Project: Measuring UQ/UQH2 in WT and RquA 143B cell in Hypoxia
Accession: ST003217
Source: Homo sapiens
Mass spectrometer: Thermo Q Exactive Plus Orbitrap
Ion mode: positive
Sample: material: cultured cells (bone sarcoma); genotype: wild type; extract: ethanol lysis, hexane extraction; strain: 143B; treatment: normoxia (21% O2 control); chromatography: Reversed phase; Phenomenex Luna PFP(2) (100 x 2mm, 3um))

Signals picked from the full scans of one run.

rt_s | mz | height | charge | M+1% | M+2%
146 | 846.522 | 4.4e4 | - | - | -
146 | 664.538 | 4.4e4 | - | - | -
146 | 824.645 | 9.8e4 | - | - | -
146 | 798.619 | 1.1e5 | - | - | -
146 | 845.540 | 4.5e4 | - | - | -
147 | 887.551 | 6.7e4 | - | - | -
147 | 685.438 | 1.4e5 | - | - | -
147 | 601.520 | 1.0e5 | - | - | -
147 | 604.621 | 5.0e4 | - | - | -
147 | 801.670 | 1.1e5 | - | - | -
147 | 664.441 | 8.9e4 | - | - | -
147 | 705.582 | 8.1e4 | - | - | -
147 | 605.541 | 6.5e4 | - | - | -
147 | 785.082 | 4.6e4 | - | - | -
147 | 786.484 | 1.9e5 | - | - | -
147 | 846.638 | 4.3e4 | - | - | -
147 | 750.557 | 7.5e4 | - | - | -
148 | 788.050 | 4.4e4 | - | - | -
148 | 787.489 | 5.7e4 | - | - | -
148 | 886.525 | 6.0e4 | - | - | -
149 | 606.449 | 6.3e4 | - | - | -
149 | 844.526 | 7.5e4 | - | - | -
149 | 605.542 | 6.1e4 | - | - | -
149 | 801.055 | 5.5e4 | - | - | -
149 | 805.562 | 4.5e4 | - | - | -
149 | 787.371 | 6.5e4 | - | - | -
149 | 746.326 | 6.1e4 | - | - | -
149 | 765.590 | 5.3e4 | - | - | -
149 | 787.303 | 6.2e4 | - | - | -
149 | 611.610 | 5.2e4 | - | - | -
149 | 861.515 | 5.0e4 | - | - | -
150 | 717.560 | 6.5e4 | - | - | -
150 | 798.605 | 1.5e5 | - | - | -
150 | 724.525 | 7.1e4 | - | - | -
150 | 694.574 | 6.5e4 | - | - | -
150 | 690.546 | 1.3e5 | - | - | -
150 | 750.543 | 9.1e4 | - | - | -
150 | 876.557 | 5.7e4 | - | - | -
150 | 714.539 | 7.9e4 | - | - | -
150 | 828.561 | 7.0e4 | 1 | 65 | -
151 | 798.551 | 1.2e5 | - | - | -
151 | 791.556 | 7.8e4 | - | - | -
151 | 844.534 | 5.5e4 | - | - | -
151 | 760.810 | 1.1e5 | 1 | 48 | -
151 | 824.618 | 9.0e4 | - | - | -
151 | 781.566 | 8.6e4 | - | - | -
151 | 850.549 | 6.5e4 | - | - | -
151 | 705.587 | 7.6e4 | - | - | -
151 | 740.554 | 1.4e5 | 1 | 56 | -
151 | 804.561 | 5.9e4 | - | - | -
151 | 791.571 | 5.5e4 | - | - | -
151 | 846.649 | 4.7e4 | - | - | -
152 | 647.456 | 1.2e5 | 1 | 49 | -
152 | 680.482 | 1.0e5 | 1 | 49 | -
152 | 799.552 | 6.3e4 | - | - | -
152 | 825.571 | 4.4e4 | - | - | -
152 | 824.626 | 8.1e4 | - | - | -
152 | 750.544 | 6.6e4 | - | - | -
152 | 858.599 | 4.8e4 | - | - | -
152 | 665.459 | 4.8e4 | - | - | -
153 | 746.886 | 4.9e4 | 1 | 52 | -
153 | 835.649 | 1.1e5 | - | - | -
153 | 854.567 | 5.4e4 | 1 | 59 | -
153 | 846.631 | 4.3e4 | - | - | -
153 | 697.523 | 7.2e4 | 1 | 54 | -
153 | 705.584 | 6.1e4 | - | - | -
153 | 787.302 | 5.9e4 | - | - | -
153 | 840.638 | 4.6e4 | - | - | -
153 | 678.531 | 4.6e4 | - | - | -
154 | 798.609 | 1.2e5 | - | - | -
154 | 694.572 | 6.3e4 | - | - | -
154 | 741.569 | 5.8e4 | - | - | -
154 | 835.680 | 1.2e5 | - | - | -
154 | 604.538 | 7.0e4 | - | - | -
154 | 705.575 | 6.3e4 | - | - | -
154 | 787.488 | 6.7e4 | - | - | -
154 | 835.649 | 1.0e5 | - | - | -
154 | 844.624 | 4.3e4 | - | - | -
155 | 828.555 | 5.4e4 | - | - | -
156 | 664.439 | 6.0e4 | - | - | -
156 | 606.551 | 4.7e4 | - | - | -
156 | 824.641 | 9.7e4 | - | - | -
156 | 726.548 | 7.8e4 | - | - | -
156 | 694.562 | 4.5e4 | - | - | -
157 | 845.638 | 5.2e4 | - | - | -
157 | 845.619 | 4.3e4 | - | - | -
157 | 864.651 | 1.7e5 | 1 | 37 | -
157 | 781.573 | 6.9e4 | - | - | -
157 | 750.531 | 6.7e4 | - | - | -
157 | 850.547 | 4.6e4 | - | - | -
157 | 886.532 | 4.8e4 | - | - | -
157 | 765.592 | 4.5e4 | - | - | -
157 | 884.607 | 6.9e4 | - | - | -
157 | 844.612 | 9.1e4 | - | - | -
157 | 723.598 | 5.6e4 | - | - | -
158 | 846.633 | 4.9e4 | - | - | -
158 | 791.572 | 5.8e4 | - | - | -
158 | 887.552 | 6.2e4 | - | - | -
158 | 664.456 | 4.6e4 | - | - | -
158 | 750.543 | 7.4e4 | - | - | -
158 | 876.555 | 4.7e4 | - | - | -
159 | 750.558 | 6.5e4 | - | - | -
159 | 844.616 | 6.6e4 | - | - | -
159 | 765.594 | 4.4e4 | - | - | -
159 | 835.678 | 9.8e4 | - | - | -
159 | 604.537 | 7.7e4 | - | - | -
159 | 672.540 | 6.9e4 | - | - | -
159 | 798.606 | 1.2e5 | - | - | -
159 | 664.456 | 4.6e4 | - | - | -
159 | 806.071 | 4.4e4 | - | - | -
160 | 786.487 | 2.0e5 | - | - | -
160 | 835.653 | 8.8e4 | - | - | -
160 | 760.811 | 9.5e4 | 1 | 48 | -
160 | 787.368 | 4.6e4 | - | - | -
160 | 805.563 | 4.3e4 | - | - | -
160 | 750.542 | 6.5e4 | - | - | -
160 | 694.573 | 5.6e4 | - | - | -
160 | 741.554 | 4.4e4 | - | - | -
161 | 604.608 | 5.2e4 | - | - | -
161 | 604.522 | 8.9e4 | - | - | -
161 | 786.903 | 7.3e4 | - | - | -
161 | 723.596 | 5.9e4 | - | - | -
161 | 886.514 | 5.6e4 | - | - | -
161 | 664.456 | 4.8e4 | - | - | -
161 | 694.563 | 4.4e4 | - | - | -
161 | 844.538 | 5.5e4 | - | - | -
161 | 793.568 | 1.0e5 | - | - | -
161 | 886.530 | 4.6e4 | - | - | -
161 | 835.654 | 9.7e4 | - | - | -
162 | 840.565 | 4.6e4 | - | - | -
162 | 844.521 | 5.5e4 | 1 | 45 | -
163 | 750.556 | 6.7e4 | - | - | -
163 | 826.615 | 4.4e4 | - | - | -
163 | 629.547 | 6.4e4 | - | - | -
163 | 787.302 | 4.7e4 | - | - | -
163 | 886.512 | 5.4e4 | - | - | -
163 | 844.519 | 5.2e4 | - | - | -
164 | 604.522 | 8.4e4 | - | - | -
164 | 835.651 | 9.2e4 | - | - | -
164 | 781.586 | 6.4e4 | - | - | -
165 | 824.648 | 7.8e4 | - | - | -
165 | 605.537 | 9.7e4 | - | - | -
165 | 844.537 | 6.8e4 | - | - | -
165 | 802.698 | 5.7e4 | - | - | -
165 | 786.902 | 7.2e4 | - | - | -
165 | 765.609 | 5.2e4 | - | - | -
165 | 787.489 | 5.1e4 | - | - | -
166 | 835.680 | 9.7e4 | - | - | -
166 | 760.809 | 8.7e4 | 1 | 53 | -
166 | 886.527 | 5.6e4 | - | - | -
166 | 705.577 | 8.6e4 | - | - | -
166 | 827.695 | 5.7e4 | - | - | -
166 | 765.596 | 4.6e4 | - | - | -
166 | 601.519 | 5.0e4 | - | - | -
166 | 647.457 | 1.4e5 | 1 | 50 | -
167 | 680.481 | 1.1e5 | 1 | 42 | -
167 | 787.301 | 4.7e4 | - | - | -
167 | 715.470 | 5.6e4 | - | - | -
167 | 876.551 | 4.3e4 | - | - | -
167 | 604.538 | 4.9e4 | - | - | -
167 | 787.369 | 4.7e4 | - | - | -
168 | 724.531 | 1.1e5 | - | - | -
168 | 865.646 | 5.3e4 | - | - | -
168 | 781.054 | 4.4e4 | - | - | -
168 | 714.452 | 8.9e4 | - | - | -
168 | 765.603 | 6.4e4 | - | - | -
168 | 725.534 | 5.7e4 | - | - | -
168 | 773.068 | 5.3e4 | - | - | -
168 | 805.561 | 5.2e4 | - | - | -
168 | 844.525 | 8.9e4 | - | - | -
168 | 828.554 | 6.0e4 | 1 | 69 | -
168 | 850.547 | 5.8e4 | - | - | -
168 | 840.571 | 4.9e4 | - | - | -
168 | 798.612 | 1.4e5 | - | - | -
168 | 750.560 | 1.0e5 | - | - | -
168 | 786.903 | 8.0e4 | - | - | -
168 | 780.055 | 6.6e4 | - | - | -
168 | 787.490 | 6.1e4 | - | - | -
168 | 664.457 | 5.1e4 | - | - | -
168 | 854.565 | 5.0e4 | - | - | -
168 | 761.820 | 4.9e4 | - | - | -
168 | 826.613 | 4.8e4 | - | - | -
168 | 678.536 | 4.8e4 | - | - | -
168 | 799.551 | 4.5e4 | - | - | -
168 | 604.538 | 7.2e4 | - | - | -
169 | 886.527 | 5.8e4 | - | - | -
169 | 817.706 | 4.5e4 | - | - | -
169 | 824.641 | 1.0e5 | - | - | -
169 | 723.541 | 1.0e5 | - | - | -
169 | 761.214 | 4.8e4 | - | - | -
169 | 760.810 | 9.1e4 | - | - | -
170 | 664.446 | 1.2e5 | - | - | -
170 | 791.620 | 5.4e4 | - | - | -
170 | 765.593 | 4.9e4 | - | - | -
170 | 802.684 | 4.9e4 | - | - | -
170 | 854.576 | 4.8e4 | - | - | -
170 | 761.820 | 4.3e4 | - | - | -
170 | 827.692 | 4.8e4 | - | - | -
170 | 600.609 | 4.6e4 | 1 | 44 | -
170 | 826.614 | 4.5e4 | - | - | -
